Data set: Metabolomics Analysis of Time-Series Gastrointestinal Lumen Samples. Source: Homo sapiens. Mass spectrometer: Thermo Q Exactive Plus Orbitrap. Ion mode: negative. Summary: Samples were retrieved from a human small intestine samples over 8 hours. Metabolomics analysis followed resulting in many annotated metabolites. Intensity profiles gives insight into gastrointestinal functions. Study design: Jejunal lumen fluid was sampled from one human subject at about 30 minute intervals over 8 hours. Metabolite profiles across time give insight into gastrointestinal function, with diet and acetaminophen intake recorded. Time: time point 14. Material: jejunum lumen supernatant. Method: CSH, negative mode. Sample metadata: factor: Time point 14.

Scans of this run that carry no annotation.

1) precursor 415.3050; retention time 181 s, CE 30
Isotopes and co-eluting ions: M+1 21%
{"msms": {"81.066": 11, "192.002": 10, "201.258": 14, "220.974": 13, "314.871": 100, "315.378": 11, "378.866": 19, "397.891": 12}}

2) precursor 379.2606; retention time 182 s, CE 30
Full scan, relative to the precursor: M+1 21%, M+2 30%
{"msms": {"161.802": 8, "197.905": 33, "272.161": 7, "281.247": 100, "283.262": 26, "314.873": 10}}

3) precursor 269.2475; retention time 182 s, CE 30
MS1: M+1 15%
{"msms": {"269.222": 2, "269.247": 100, "269.315": 1}}

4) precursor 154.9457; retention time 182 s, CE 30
{"msms": {"72.991": 1, "81.223": 1, "92.486": 1, "109.918": 1, "138.204": 1, "154.946": 100}}

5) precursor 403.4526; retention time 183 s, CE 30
{"msms": {"74.479": 100, "79.763": 92, "91.918": 92, "95.868": 85, "110.660": 87, "113.782": 87, "137.275": 83, "181.150": 89, "212.354": 78}}

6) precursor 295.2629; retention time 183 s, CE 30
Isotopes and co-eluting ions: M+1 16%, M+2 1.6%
{"msms": {"73.814": 1, "295.263": 100}}

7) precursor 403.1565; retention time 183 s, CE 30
{"msms": {"79.980": 21, "86.259": 24, "101.341": 21, "111.520": 21, "197.716": 37, "197.735": 100, "304.212": 32}}

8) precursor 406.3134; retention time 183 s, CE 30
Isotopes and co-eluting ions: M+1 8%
{"msms": {"84.705": 74, "107.119": 78, "107.208": 100, "166.443": 82, "223.718": 94, "229.562": 98}}

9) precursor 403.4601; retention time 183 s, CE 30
{"msms": {"126.089": 18, "197.762": 100, "304.219": 22, "339.399": 19}}

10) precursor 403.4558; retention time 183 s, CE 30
{"msms": {"89.585": 32, "105.538": 31, "141.627": 31, "197.759": 100, "197.780": 74, "312.814": 33}}

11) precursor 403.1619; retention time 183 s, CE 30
{"msms": {"76.829": 72, "79.030": 76, "91.495": 100, "99.299": 74, "100.399": 86, "102.449": 89, "119.093": 84, "239.057": 100}}

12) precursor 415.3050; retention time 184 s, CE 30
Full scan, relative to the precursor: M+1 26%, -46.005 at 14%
{"msms": {"72.015": 8, "95.007": 8, "177.918": 9, "201.256": 10, "314.874": 100, "332.884": 15, "378.866": 43}}

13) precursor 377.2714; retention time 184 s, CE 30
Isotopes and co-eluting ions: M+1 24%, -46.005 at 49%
{"msms": {"76.309": 24, "100.860": 25, "201.570": 33, "229.617": 33, "281.249": 100}}

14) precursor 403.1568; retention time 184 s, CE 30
{"msms": {"126.094": 64, "201.249": 100, "269.240": 76, "327.032": 63, "393.705": 76}}

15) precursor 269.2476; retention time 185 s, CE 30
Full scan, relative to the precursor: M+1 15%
{"msms": {"190.907": 1, "269.247": 100}}

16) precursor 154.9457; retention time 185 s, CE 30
{"msms": {"154.946": 100}}

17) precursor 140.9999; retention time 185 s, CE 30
{"msms": {"72.942": 75, "75.899": 77, "78.039": 100, "79.105": 73, "79.986": 77, "81.023": 93, "86.960": 77, "88.009": 69, "88.945": 73, "90.899": 78, "104.015": 91, "113.935": 69, "115.094": 77, "123.013": 81}}

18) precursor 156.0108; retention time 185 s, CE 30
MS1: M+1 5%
{"msms": {"78.972": 1, "79.979": 2, "92.049": 44, "156.011": 100}}

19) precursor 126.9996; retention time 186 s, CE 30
{"msms": {"76.002": 93, "77.049": 88, "78.999": 73, "83.090": 82, "97.090": 95, "100.111": 87, "103.993": 97, "111.989": 83, "114.129": 72, "114.142": 86, "119.105": 76, "123.842": 100}}

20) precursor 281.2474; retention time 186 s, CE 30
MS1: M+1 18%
{"msms": {"70.310": 1, "281.247": 100}}

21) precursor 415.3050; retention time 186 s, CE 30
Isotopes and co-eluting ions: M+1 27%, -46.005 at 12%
{"msms": {"271.746": 10, "304.224": 13, "314.872": 100, "332.884": 20, "378.864": 39}}

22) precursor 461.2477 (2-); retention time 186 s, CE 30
{"msms": {"78.957": 9, "87.720": 2, "132.143": 2, "152.994": 100, "199.397": 3, "199.414": 3, "213.608": 2, "250.192": 2, "279.232": 98, "280.235": 11, "302.145": 2, "854.709": 2}}

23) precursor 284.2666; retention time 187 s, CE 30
{"msms": {"177.974": 2, "185.001": 2, "284.267": 100}}

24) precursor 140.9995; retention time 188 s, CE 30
{"msms": {"71.549": 100, "114.704": 100}}

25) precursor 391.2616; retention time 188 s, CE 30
{"msms": {"92.087": 12, "151.030": 11, "203.079": 12, "257.061": 11, "307.878": 13, "307.965": 13, "331.266": 100}}

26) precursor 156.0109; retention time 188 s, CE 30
{"msms": {"78.972": 2, "79.979": 2, "92.049": 46, "156.011": 100}}

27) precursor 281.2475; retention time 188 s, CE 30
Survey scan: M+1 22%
{"msms": {"70.310": 1, "281.247": 100}}

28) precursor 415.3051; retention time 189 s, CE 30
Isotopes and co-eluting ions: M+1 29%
{"msms": {"197.985": 22, "198.003": 25, "264.968": 12, "304.209": 21, "314.872": 100, "332.886": 21, "378.866": 21}}

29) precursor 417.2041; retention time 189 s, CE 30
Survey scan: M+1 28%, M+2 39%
{"msms": {"187.814": 87, "245.915": 88, "252.897": 100, "334.840": 99}}

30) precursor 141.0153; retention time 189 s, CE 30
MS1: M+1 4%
{"msms": {"100.857": 100, "117.964": 97}}

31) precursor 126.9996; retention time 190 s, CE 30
{"msms": {"84.222": 82, "101.207": 100, "122.176": 88}}

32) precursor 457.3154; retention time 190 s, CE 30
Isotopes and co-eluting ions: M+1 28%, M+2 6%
{"msms": {"121.890": 21, "145.034": 21, "154.946": 31, "172.956": 40, "304.219": 36, "392.851": 100, "393.849": 28}}

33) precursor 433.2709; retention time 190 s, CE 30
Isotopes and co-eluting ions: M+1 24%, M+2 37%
{"msms": {"138.155": 86, "203.087": 95, "283.265": 100, "331.265": 92, "345.874": 78, "411.715": 84}}

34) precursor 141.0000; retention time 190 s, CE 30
{"msms": {"102.961": 100, "107.735": 90, "110.908": 94}}

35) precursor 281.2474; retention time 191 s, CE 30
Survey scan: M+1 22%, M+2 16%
{"msms": {"70.310": 1, "281.247": 100}}

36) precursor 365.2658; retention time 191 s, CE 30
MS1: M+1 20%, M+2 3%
{"msms": {"283.263": 100, "365.265": 21}}

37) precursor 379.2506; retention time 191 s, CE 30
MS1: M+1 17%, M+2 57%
{"msms": {"283.263": 100}}

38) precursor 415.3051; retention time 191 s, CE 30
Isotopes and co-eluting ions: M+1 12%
{"msms": {"172.837": 48, "209.246": 51, "232.870": 54, "304.221": 100, "335.347": 55, "384.691": 49, "406.949": 49}}

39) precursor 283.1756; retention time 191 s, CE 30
{"msms": {"283.190": 1, "283.206": 1, "283.263": 100, "283.340": 1, "283.354": 1}}

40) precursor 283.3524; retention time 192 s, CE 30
{"msms": {"70.814": 100}}

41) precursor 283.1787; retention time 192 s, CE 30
{"msms": {"70.814": 100}}

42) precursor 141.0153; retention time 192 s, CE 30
{"msms": {"71.230": 99, "80.737": 100}}

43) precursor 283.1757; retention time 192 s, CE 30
{"msms": {"283.187": 1, "283.263": 100, "283.321": 1, "283.337": 1}}

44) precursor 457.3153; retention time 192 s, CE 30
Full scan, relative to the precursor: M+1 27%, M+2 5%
{"msms": {"121.915": 8, "131.926": 7, "154.945": 63, "172.956": 100, "283.265": 13, "328.166": 7, "440.459": 8}}

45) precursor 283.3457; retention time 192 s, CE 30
{"msms": {"70.814": 100}}

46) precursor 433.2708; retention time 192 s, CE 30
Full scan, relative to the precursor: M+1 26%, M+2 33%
{"msms": {"70.549": 21, "81.474": 18, "84.179": 24, "155.643": 20, "198.660": 44, "283.264": 100, "304.206": 33}}

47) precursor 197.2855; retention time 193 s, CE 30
{"msms": {"90.888": 100, "107.967": 88}}

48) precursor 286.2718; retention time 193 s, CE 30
{"msms": {"71.566": 1, "286.272": 100}}

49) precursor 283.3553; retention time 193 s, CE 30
{"msms": {"197.227": 100}}

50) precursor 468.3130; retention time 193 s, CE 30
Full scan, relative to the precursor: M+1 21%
{"msms": {"184.043": 2, "283.263": 100}}

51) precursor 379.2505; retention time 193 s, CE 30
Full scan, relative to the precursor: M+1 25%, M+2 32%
{"msms": {"283.263": 100}}

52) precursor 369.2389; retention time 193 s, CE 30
{"msms": {"153.992": 41, "189.436": 40, "323.331": 100}}

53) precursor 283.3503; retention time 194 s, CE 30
{"msms": {"70.814": 100}}

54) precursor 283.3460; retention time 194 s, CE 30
{"msms": {"70.814": 100, "197.773": 49}}

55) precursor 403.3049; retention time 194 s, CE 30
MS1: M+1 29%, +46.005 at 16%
{"msms": {"203.085": 50, "283.264": 75, "331.265": 100, "387.274": 82}}

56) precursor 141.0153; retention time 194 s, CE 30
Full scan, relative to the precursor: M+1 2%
{"msms": {"71.052": 81, "78.079": 65, "78.957": 71, "94.020": 62, "111.973": 71, "112.002": 71, "133.878": 94, "137.008": 100}}

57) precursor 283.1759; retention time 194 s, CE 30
{"msms": {"70.814": 100}}

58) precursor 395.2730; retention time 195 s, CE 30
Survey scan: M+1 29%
{"msms": {"130.954": 94, "168.197": 100, "275.723": 94, "324.394": 100}}

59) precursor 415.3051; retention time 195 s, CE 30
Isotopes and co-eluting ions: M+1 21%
{"msms": {"79.918": 16, "120.954": 18, "314.872": 100, "332.883": 33, "378.864": 30}}

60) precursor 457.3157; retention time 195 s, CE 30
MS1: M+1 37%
{"msms": {"117.091": 4, "154.946": 80, "156.980": 5, "165.125": 3, "172.956": 100, "199.841": 4, "226.740": 4, "283.263": 15, "392.850": 19}}
